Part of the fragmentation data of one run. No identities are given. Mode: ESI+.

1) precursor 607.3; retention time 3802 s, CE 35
mz,intensity
607.1,999

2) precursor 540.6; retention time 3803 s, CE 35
mz,intensity
326.9,216
491.2,12
522.2,19
522.9,188
523.8,11
525.4,19
534.8,999
536.5,24

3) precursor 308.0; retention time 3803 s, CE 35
mz,intensity
243.0,1
265.7,35
267.0,1
272.0,1
279.7,5
287.3,1
289.9,2
291.0,2
298.2,1
307.6,999

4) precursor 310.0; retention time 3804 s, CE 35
mz,intensity
267.6,30
281.9,6
309.7,999

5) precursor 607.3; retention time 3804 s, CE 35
mz,intensity
607.1,999

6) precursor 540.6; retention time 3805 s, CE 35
mz,intensity
326.9,238
497.6,17
509.4,17
522.8,206
523.9,12
533.0,15
534.7,999
535.6,53
537.3,13
541.0,14

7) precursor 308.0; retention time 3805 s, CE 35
mz,intensity
265.7,23
279.8,6
307.7,999

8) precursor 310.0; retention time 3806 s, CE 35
mz,intensity
267.7,28
281.9,6
309.7,999

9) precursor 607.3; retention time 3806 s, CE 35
mz,intensity
394.9,5
396.0,8
607.1,999

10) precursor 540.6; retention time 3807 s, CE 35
mz,intensity
327.0,222
491.0,14
522.8,180
525.2,16
534.7,999
536.1,21
540.9,14

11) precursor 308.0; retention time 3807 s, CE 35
mz,intensity
265.7,32
307.7,999

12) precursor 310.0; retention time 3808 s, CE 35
mz,intensity
241.8,1
245.9,1
247.9,1
267.7,32
281.7,4
289.3,1
290.9,1
292.0,3
309.7,999

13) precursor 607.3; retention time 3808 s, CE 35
mz,intensity
396.0,6
607.1,999

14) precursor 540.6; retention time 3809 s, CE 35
mz,intensity
326.9,213
491.0,12
509.5,12
522.8,179
524.0,11
525.5,10
533.1,14
534.7,999
536.7,17

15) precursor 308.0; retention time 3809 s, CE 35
mz,intensity
265.7,32
279.8,5
307.7,999

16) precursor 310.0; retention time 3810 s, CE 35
mz,intensity
267.7,30
309.7,999

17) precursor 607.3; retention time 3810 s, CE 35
mz,intensity
395.0,6
607.0,999

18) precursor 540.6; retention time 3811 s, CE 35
mz,intensity
327.0,204
491.0,18
509.3,12
522.3,28
522.9,157
525.2,15
534.7,999
536.4,16

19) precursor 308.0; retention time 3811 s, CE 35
mz,intensity
265.7,27
279.8,6
307.7,999

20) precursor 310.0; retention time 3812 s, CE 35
mz,intensity
267.7,32
281.8,6
309.7,999

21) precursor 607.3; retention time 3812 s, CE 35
mz,intensity
607.0,999

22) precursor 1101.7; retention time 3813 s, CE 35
mz,intensity
486.1,87
647.0,144
648.1,165
665.0,684
666.0,999
892.2,188
893.1,181
1043.5,103
1044.2,693
1084.3,535

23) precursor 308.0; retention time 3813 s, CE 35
mz,intensity
265.6,29
279.7,6
307.7,999

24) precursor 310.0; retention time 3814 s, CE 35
mz,intensity
267.7,26
281.8,6
309.7,999

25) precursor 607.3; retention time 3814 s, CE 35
mz,intensity
395.1,5
607.0,999

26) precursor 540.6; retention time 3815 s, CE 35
mz,intensity
326.9,211
491.1,10
509.6,15
522.9,176
525.4,19
534.7,999
536.6,12
541.0,11

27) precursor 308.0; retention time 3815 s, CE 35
mz,intensity
265.7,33
279.8,5
307.7,999

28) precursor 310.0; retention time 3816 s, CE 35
mz,intensity
267.7,29
281.7,6
309.7,999

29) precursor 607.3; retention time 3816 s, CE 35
mz,intensity
395.9,6
607.0,999

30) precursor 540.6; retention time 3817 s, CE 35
mz,intensity
326.9,244
491.1,12
509.4,16
522.8,195
525.6,12
534.8,999
535.6,58
536.8,14

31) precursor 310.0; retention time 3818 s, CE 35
mz,intensity
267.7,28
281.8,7
309.7,999

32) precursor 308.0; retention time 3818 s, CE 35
mz,intensity
265.7,29
279.8,6
307.7,999

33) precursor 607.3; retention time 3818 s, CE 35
mz,intensity
395.0,8
396.1,10
607.0,999

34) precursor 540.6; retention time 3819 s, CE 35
mz,intensity
326.9,184
491.1,21
522.3,36
522.9,138
523.9,13
525.4,24
534.7,999
536.4,16
540.3,13
541.0,16

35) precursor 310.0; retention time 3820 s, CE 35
mz,intensity
267.7,31
281.8,7
309.7,999

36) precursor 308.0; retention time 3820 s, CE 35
mz,intensity
265.7,28
279.8,7
307.7,999

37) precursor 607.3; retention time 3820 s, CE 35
mz,intensity
396.0,10
607.1,999

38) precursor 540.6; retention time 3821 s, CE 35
mz,intensity
327.0,205
491.0,22
509.4,14
522.8,169
525.4,16
534.8,999
537.1,14
538.5,10

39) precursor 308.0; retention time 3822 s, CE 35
mz,intensity
265.7,28
279.8,5
307.7,999

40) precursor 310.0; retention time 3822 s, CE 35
mz,intensity
267.7,27
281.9,6
309.7,999

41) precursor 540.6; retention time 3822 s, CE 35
mz,intensity
326.9,206
491.1,11
522.8,162
525.4,24
534.7,999
537.0,12
537.9,13

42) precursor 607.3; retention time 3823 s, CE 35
mz,intensity
396.0,7
607.0,999

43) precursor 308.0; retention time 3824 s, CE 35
mz,intensity
265.7,32
279.8,5
307.7,999

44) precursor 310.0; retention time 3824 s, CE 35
mz,intensity
267.7,30
281.7,6
309.7,999

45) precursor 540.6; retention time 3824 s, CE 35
mz,intensity
326.9,194
491.0,14
509.5,13
522.2,18
522.9,161
525.4,16
532.8,12
534.2,25
534.8,999

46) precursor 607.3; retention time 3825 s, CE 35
mz,intensity
607.1,999

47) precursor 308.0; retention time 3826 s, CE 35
mz,intensity
265.7,26
279.8,6
307.7,999

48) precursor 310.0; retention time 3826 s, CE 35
mz,intensity
267.7,27
309.7,999

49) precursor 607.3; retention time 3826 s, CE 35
mz,intensity
395.1,6
396.0,6
607.1,999

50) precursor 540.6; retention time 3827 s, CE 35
mz,intensity
327.0,194
491.0,18
509.6,19
522.8,169
523.9,15
525.6,15
534.7,999
535.7,62
536.7,22

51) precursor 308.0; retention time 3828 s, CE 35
mz,intensity
265.7,31
279.8,7
307.7,999

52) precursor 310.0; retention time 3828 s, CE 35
mz,intensity
267.7,34
281.8,5
309.7,999

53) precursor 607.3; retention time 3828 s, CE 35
mz,intensity
396.0,6
607.1,999

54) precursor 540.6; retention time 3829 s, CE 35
mz,intensity
326.9,196
491.0,16
497.6,11
509.4,19
522.8,184
524.1,11
525.4,25
533.0,11
534.8,999
536.3,18

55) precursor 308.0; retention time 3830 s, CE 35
mz,intensity
265.7,28
307.7,999

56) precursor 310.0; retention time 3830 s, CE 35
mz,intensity
267.7,30
309.7,999

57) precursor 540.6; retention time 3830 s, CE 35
mz,intensity
326.9,190
491.0,29
509.4,19
522.8,187
525.4,22
534.7,999
535.6,35
536.5,15

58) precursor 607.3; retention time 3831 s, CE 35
mz,intensity
395.9,6
607.1,999

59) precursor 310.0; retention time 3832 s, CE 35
mz,intensity
267.7,31
281.8,6
309.7,999

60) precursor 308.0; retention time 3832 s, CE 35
mz,intensity
265.8,31
279.9,5
307.7,999

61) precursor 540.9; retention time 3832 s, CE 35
mz,intensity
326.9,180
328.0,19
491.2,14
509.5,17
522.9,152
524.0,30
525.5,18
533.1,10
534.8,999
536.9,12

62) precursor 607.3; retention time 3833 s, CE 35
mz,intensity
395.0,7
396.1,5
607.1,999

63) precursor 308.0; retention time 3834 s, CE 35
mz,intensity
265.8,27
279.9,5
307.7,999

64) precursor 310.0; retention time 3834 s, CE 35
mz,intensity
267.7,32
309.7,999

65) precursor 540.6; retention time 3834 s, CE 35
mz,intensity
327.0,206
491.0,18
509.5,12
522.9,172
525.2,17
533.1,12
534.8,999
536.2,22
537.3,11
541.0,13

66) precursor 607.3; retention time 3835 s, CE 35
mz,intensity
396.0,9
607.1,999

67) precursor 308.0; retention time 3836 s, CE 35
mz,intensity
265.7,31
307.7,999

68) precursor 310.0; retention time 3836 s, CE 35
mz,intensity
267.7,32
281.8,8
309.7,999

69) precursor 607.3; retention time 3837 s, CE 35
mz,intensity
395.9,6
607.0,999

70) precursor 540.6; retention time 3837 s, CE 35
mz,intensity
326.9,205
491.1,23
509.5,11
522.2,19
522.9,150
525.3,14
534.7,999
536.2,11

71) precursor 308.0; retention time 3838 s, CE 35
mz,intensity
265.7,30
279.8,6
307.7,999

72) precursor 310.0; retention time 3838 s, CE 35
mz,intensity
267.8,27
281.8,6
309.7,999

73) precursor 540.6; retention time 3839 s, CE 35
mz,intensity
326.9,198
491.1,14
509.4,15
522.8,162
525.4,29
534.7,999
535.7,45
536.8,16
537.7,11

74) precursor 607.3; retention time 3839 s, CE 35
mz,intensity
607.0,999

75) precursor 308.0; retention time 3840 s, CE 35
mz,intensity
265.7,27
307.7,999

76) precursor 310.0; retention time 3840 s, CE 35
mz,intensity
267.7,35
281.8,6
309.7,999

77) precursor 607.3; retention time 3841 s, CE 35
mz,intensity
607.1,999

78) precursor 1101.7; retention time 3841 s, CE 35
mz,intensity
486.0,104
647.1,117
648.2,174
665.0,619
666.0,999
892.2,125
893.2,218
1043.4,108
1044.2,566
1084.4,456

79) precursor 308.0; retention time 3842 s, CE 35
mz,intensity
265.7,29
279.8,6
307.7,999

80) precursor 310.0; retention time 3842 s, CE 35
mz,intensity
267.8,28
309.7,999

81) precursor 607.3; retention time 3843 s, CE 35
mz,intensity
396.0,7
607.1,999

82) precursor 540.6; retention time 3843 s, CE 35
mz,intensity
326.9,186
491.0,12
509.6,15
522.3,24
522.9,147
525.3,16
533.0,17
534.7,999
535.7,42
536.6,14

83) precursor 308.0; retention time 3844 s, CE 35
mz,intensity
214.9,1
239.8,1
265.7,30
266.8,1
271.9,1
279.8,6
287.9,1
289.9,4
290.9,1
307.6,999

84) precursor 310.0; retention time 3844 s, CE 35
mz,intensity
267.7,30
309.7,999

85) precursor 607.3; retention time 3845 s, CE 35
mz,intensity
396.0,5
607.1,999

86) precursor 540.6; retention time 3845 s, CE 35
mz,intensity
327.0,192
509.3,16
522.8,167
524.0,11
533.1,12
534.7,999
535.6,55
536.7,12
537.6,10

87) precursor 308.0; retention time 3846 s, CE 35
mz,intensity
265.7,25
307.7,999

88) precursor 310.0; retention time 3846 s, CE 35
mz,intensity
267.7,29
309.7,999

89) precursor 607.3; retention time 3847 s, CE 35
mz,intensity
394.9,6
607.0,999

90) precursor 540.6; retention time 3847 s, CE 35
mz,intensity
326.9,198
509.5,23
522.3,31
523.0,130
525.3,19
534.8,999
536.9,15
540.9,12

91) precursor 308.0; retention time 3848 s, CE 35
mz,intensity
265.8,30
279.9,6
307.7,999

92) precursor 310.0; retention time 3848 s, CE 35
mz,intensity
267.7,29
309.7,999

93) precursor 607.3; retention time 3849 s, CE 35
mz,intensity
395.0,8
396.2,10
607.1,999

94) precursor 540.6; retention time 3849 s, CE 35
mz,intensity
326.9,192
490.9,12
509.5,16
522.8,152
524.0,13
525.3,10
534.7,999
535.7,51
536.8,14

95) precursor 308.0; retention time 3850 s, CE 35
mz,intensity
265.7,25
279.8,6
307.7,999

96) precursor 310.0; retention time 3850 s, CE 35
mz,intensity
267.7,32
281.9,5
309.7,999

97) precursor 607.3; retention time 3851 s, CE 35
mz,intensity
395.2,6
607.1,999

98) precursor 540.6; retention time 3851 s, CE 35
mz,intensity
326.9,185
491.1,18
497.5,10
522.8,162
525.3,26
534.7,999
535.9,40
537.1,15

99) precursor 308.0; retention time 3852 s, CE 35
mz,intensity
265.7,30
279.8,8
307.7,999

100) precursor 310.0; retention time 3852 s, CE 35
mz,intensity
267.7,26
309.7,999

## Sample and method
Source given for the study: Solanum lycopersicum
Mass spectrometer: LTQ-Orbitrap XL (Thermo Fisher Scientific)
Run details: organism: Solanum lycopersicum; dev stage: stage 1 fruit; tissue: fruit; ecotype: Micro-Tom; cultivar: Micro-Tom
Title: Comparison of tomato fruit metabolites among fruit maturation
